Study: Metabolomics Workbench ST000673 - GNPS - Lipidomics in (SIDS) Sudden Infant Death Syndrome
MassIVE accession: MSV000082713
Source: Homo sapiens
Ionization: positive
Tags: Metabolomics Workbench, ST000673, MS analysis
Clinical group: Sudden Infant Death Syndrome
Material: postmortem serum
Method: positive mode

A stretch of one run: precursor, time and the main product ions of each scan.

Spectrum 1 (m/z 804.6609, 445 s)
184.0730 | 1354
621.4821 | 222
663.5647 | 231
746.6031 | 10000

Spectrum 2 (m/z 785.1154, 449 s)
184.0737 | 10000
601.5175 | 288
602.5213 | 211
725.5086 | 406
726.5092 | 440
762.6008 | 646
763.6068 | 211
767.6404 | 509

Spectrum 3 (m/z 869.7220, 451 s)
184.0733 | 1862
811.6000 | 1659
811.6677 | 10000
869.7183 | 1340

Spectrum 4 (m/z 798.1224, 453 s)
124.9994 | 379
184.0733 | 10000
185.0761 | 1075
601.5204 | 336
605.5496 | 281
624.5651 | 488
627.5237 | 238
628.5321 | 322
650.5836 | 598
656.5712 | 332
657.5789 | 226
725.5044 | 619
748.5596 | 602
751.5127 | 307
762.5991 | 2179
763.5900 | 414
774.5754 | 258
784.5813 | 3713
785.5901 | 1301
785.6498 | 3027
786.6036 | 497
786.6570 | 314
788.6146 | 8184
789.6208 | 7642
790.6201 | 3456

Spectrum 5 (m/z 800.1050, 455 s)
184.0724 | 6771
185.0759 | 376
504.3442 | 313
606.5488 | 261
627.5309 | 1092
627.5620 | 237
628.5430 | 890
751.5189 | 1465
752.5274 | 1366
786.5943 | 265
787.5840 | 203
788.6174 | 10000
789.6176 | 8560
790.6338 | 228
800.1078 | 3276

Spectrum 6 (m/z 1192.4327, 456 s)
184.0736 | 2004
751.5239 | 1143
752.5179 | 1376
762.5853 | 976
763.6010 | 781
783.6362 | 1168
784.5741 | 3899
785.5851 | 2932
785.6477 | 4140
786.6179 | 832
786.6525 | 1645
787.6017 | 774
788.6091 | 4425
789.6069 | 1291
807.6390 | 3514
808.5717 | 1105
808.6245 | 1547
808.6510 | 985
809.6510 | 1106
810.5965 | 10000
810.6298 | 1026
811.6032 | 6381
811.6627 | 1711
812.6083 | 3425
812.6631 | 906
833.6630 | 2224
834.6586 | 1715
836.5916 | 818

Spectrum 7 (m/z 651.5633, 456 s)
59.0633 | 2256
264.2738 | 263
408.3342 | 327
534.5109 | 873
651.5692 | 10000

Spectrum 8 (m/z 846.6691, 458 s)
184.0730 | 1119
788.6152 | 10000
846.6589 | 3215

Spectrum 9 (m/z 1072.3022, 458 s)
184.0770 | 180
223.0634 | 88
266.9935 | 193
281.0495 | 392
281.0582 | 289
297.0947 | 229
341.0198 | 323
355.0679 | 2133
371.1015 | 1550
429.0863 | 1040
445.1220 | 1583
503.1049 | 337
503.1147 | 99
503.1273 | 99
519.1352 | 213
519.1608 | 101
664.4388 | 190
784.5899 | 248
788.6008 | 290
788.6126 | 124
799.1801 | 167
810.5987 | 168
812.5886 | 126
1011.6879 | 141
1012.6646 | 188
1037.2520 | 159
1037.2799 | 919
1072.3042 | 10000

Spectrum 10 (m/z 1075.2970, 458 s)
184.0722 | 207
267.0021 | 249
281.0506 | 1079
341.0173 | 454
355.0613 | 287
355.0812 | 511
356.0664 | 863
357.0468 | 384
357.0742 | 352
358.0656 | 385
371.1080 | 718
372.0994 | 294
372.1163 | 1666
374.1043 | 295
429.0961 | 316
430.1127 | 703
431.0924 | 668
446.1249 | 322
447.1272 | 358
521.1273 | 580
685.4210 | 266
685.4389 | 1375
784.5831 | 427
810.5891 | 434
838.6322 | 147
1040.2489 | 1476
1040.2905 | 1311
1075.2942 | 10000

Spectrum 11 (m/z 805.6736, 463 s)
143.1562 | 117
184.0732 | 2471
335.3334 | 77
336.3338 | 93
385.2745 | 1420
386.2778 | 1324
414.2737 | 69
420.3246 | 837
421.3257 | 722
508.2759 | 109
509.2789 | 159
622.4892 | 234
664.5747 | 807
746.4858 | 273
746.6055 | 167
747.6116 | 577
773.6409 | 118
774.6575 | 74
787.5897 | 75
788.6160 | 201
788.6498 | 77
789.6278 | 118
795.6379 | 84
796.6264 | 125
796.6656 | 72
799.6492 | 88
800.6704 | 180
805.6761 | 10000

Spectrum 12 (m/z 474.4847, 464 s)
57.0759 | 121
89.0581 | 1219
107.0711 | 3779
275.2593 | 1907
275.2760 | 266
289.2704 | 1702
349.1923 | 449
414.2795 | 163
426.8164 | 331
457.4135 | 514
457.4548 | 1797
474.4905 | 10000
